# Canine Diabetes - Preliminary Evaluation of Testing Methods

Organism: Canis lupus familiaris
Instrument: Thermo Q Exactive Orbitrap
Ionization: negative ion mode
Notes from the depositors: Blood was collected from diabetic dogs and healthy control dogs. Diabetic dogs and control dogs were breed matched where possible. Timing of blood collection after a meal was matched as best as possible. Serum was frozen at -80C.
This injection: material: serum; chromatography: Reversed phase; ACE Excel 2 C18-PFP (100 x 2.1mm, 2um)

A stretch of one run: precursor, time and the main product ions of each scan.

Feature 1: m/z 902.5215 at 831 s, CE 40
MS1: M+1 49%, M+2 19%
92.084 → 40
97.971 → 3
98.944 → 3
99.925 → 5
116.929 → 100
242.901 → 4
444.237 → 4

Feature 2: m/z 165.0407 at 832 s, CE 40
74.990 → 12
91.022 → 9
93.001 → 11
96.970 → 2
116.929 → 3
121.905 → 3
136.891 → 3
149.010 → 100
150.010 → 2
165.041 → 19

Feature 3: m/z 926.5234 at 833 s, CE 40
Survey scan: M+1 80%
99.926 → 10
116.929 → 100
213.898 → 2
324.849 → 3
369.930 → 3
608.749 → 3

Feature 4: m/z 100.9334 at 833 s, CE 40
83.930 → 1
100.933 → 100

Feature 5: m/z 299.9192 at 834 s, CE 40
65.117 → 86
86.284 → 96
137.772 → 95
170.863 → 100
194.351 → 92

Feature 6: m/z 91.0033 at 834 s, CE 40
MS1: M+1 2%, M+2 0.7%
57.880 → 85
59.726 → 100
80.132 → 81

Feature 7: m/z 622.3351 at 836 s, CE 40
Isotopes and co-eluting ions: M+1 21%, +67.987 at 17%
92.084 → 38
94.069 → 29
112.986 → 100
195.080 → 28
298.233 → 29

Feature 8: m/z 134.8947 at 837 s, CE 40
99.926 → 8
134.895 → 100

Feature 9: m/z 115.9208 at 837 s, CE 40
97.931 → 9
99.926 → 100
115.921 → 2

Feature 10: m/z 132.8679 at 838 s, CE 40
65.014 → 1
80.981 → 1
91.030 → 1
92.085 → 1
107.944 → 1
115.921 → 1
132.868 → 100

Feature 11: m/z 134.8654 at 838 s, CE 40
99.926 → 30
134.866 → 100

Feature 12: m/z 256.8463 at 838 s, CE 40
99.926 → 9
116.929 → 100
221.155 → 2
